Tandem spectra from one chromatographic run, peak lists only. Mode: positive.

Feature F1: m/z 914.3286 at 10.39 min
601.523; I=27
603.537; I=17
608.862; I=49
609.867; I=431
610.874; I=466
611.880; I=375
612.887; I=229
613.893; I=99
614.895; I=16
900.808; I=38
911.411; I=18
914.328; I=999

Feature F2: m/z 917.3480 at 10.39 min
610.878; I=24
610.931; I=24
611.880; I=279
612.885; I=999
613.891; I=834
614.897; I=194
914.421; I=44
917.346; I=936

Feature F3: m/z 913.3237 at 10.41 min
607.855; I=16
608.861; I=182
609.867; I=218
610.873; I=179
611.879; I=121
612.885; I=117
613.891; I=31
905.759; I=419
906.318; I=9
910.414; I=9
913.320; I=999

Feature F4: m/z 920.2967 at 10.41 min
608.862; I=65
609.870; I=69
610.874; I=66
611.882; I=51
612.887; I=60
613.892; I=369
614.895; I=864
615.898; I=999
616.902; I=57
905.752; I=30
913.324; I=167
917.408; I=43

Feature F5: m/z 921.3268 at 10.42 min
611.879; I=44
612.887; I=53
613.892; I=256
614.896; I=697
615.899; I=999
616.901; I=557
632.852; I=76
633.858; I=61
918.356; I=103

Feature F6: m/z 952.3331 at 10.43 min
615.894; I=30
616.894; I=24
921.299; I=999
936.263; I=456
936.570; I=38
952.334; I=99

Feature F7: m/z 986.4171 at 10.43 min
88.112; I=38
606.553; I=37
607.555; I=33
616.909; I=21
863.556; I=60
921.295; I=999
935.781; I=20
936.266; I=452
936.568; I=29
951.851; I=29
952.340; I=185
952.571; I=35
952.724; I=111
952.823; I=361
986.410; I=447

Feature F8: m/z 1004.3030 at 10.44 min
606.546; I=45
607.556; I=39
863.549; I=42
919.269; I=39
921.296; I=985
922.300; I=408
936.260; I=506
952.337; I=205
952.566; I=30
952.726; I=73
952.820; I=378
986.413; I=999
986.547; I=33
986.702; I=31
986.767; I=114
986.846; I=39
986.912; I=67
1004.298; I=435

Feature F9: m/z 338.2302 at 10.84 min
59.062; I=999
60.065; I=135
60.083; I=374
88.114; I=60
101.061; I=63
149.022; I=89
167.101; I=22
205.089; I=27
217.134; I=23
254.191; I=38
255.010; I=22
255.141; I=25
279.161; I=29
321.190; I=42

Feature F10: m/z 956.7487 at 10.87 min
871.774; I=604
907.846; I=999
956.752; I=476

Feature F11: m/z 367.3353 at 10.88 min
88.113; I=999
89.116; I=383
147.117; I=22
367.337; I=267

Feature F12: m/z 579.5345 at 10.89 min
301.142; I=999
367.266; I=38
367.339; I=50
579.536; I=458

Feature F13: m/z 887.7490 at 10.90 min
301.142; I=235
566.563; I=9
579.297; I=45
579.535; I=186
887.751; I=999

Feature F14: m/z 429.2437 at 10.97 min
59.066; I=853
59.074; I=154
71.087; I=169
88.114; I=699
102.131; I=471
135.122; I=465
151.083; I=246
159.111; I=168
163.111; I=170
165.087; I=542
165.093; I=999
177.088; I=266
359.035; I=252
371.158; I=642
371.175; I=385
383.310; I=870

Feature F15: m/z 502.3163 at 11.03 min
88.112; I=373
121.063; I=22
133.084; I=58
165.088; I=52
175.134; I=16
177.115; I=22
209.116; I=58
247.199; I=37
253.154; I=21
291.227; I=63
291.236; I=40
335.249; I=18
359.207; I=110
361.265; I=29
467.374; I=22
467.427; I=18
485.349; I=312
502.317; I=999

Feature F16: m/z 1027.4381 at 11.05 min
293.245; I=24
633.932; I=103
634.936; I=825
635.941; I=95
661.591; I=999
760.021; I=127
1027.433; I=955

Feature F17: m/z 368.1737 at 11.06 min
88.113; I=999
89.116; I=467
90.119; I=48
101.062; I=62
199.962; I=25
217.138; I=22
280.154; I=23
351.235; I=111
351.253; I=25

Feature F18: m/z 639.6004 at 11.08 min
162.136; I=24
369.353; I=168
371.359; I=999
622.316; I=23

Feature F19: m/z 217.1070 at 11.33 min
98.975; I=154
116.986; I=57
132.989; I=64
133.974; I=60
135.000; I=63
151.984; I=34
155.070; I=87
157.135; I=50
158.012; I=284
173.081; I=76
175.035; I=66
175.985; I=29
176.023; I=999
193.993; I=140
194.033; I=261
199.039; I=34
199.101; I=24
217.105; I=867

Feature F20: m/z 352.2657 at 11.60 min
59.063; I=24
74.098; I=999
335.206; I=27

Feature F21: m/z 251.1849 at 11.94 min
59.051; I=166
80.949; I=36
121.029; I=178
128.952; I=44
149.023; I=999
149.061; I=195
150.096; I=34
168.070; I=44
168.115; I=30
175.138; I=34
177.056; I=128
205.080; I=55
205.116; I=82
209.141; I=43
233.117; I=241
233.153; I=42
234.133; I=29
251.182; I=355

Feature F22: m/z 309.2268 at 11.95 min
127.088; I=132
128.950; I=133
149.023; I=710
149.061; I=159
177.051; I=190
205.122; I=222
208.105; I=139
226.071; I=133
226.996; I=999
233.115; I=288
251.098; I=190
251.126; I=472
251.161; I=136
251.183; I=851
291.213; I=179
291.968; I=172
292.252; I=151
309.229; I=779

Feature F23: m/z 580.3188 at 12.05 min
301.141; I=996
302.145; I=999

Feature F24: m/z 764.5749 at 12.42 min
102.128; I=20
184.073; I=17
185.075; I=5
413.262; I=10
579.536; I=193
623.506; I=163
649.526; I=10
663.459; I=7
728.494; I=6
764.571; I=999

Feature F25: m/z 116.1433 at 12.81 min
58.067; I=109
72.088; I=24
74.098; I=235
116.144; I=999

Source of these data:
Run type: pooled QC
Study: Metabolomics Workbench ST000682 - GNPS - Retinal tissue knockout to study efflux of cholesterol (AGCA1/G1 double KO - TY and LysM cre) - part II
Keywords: Metabolomics Workbench, ST000682, MS analysis
Accession: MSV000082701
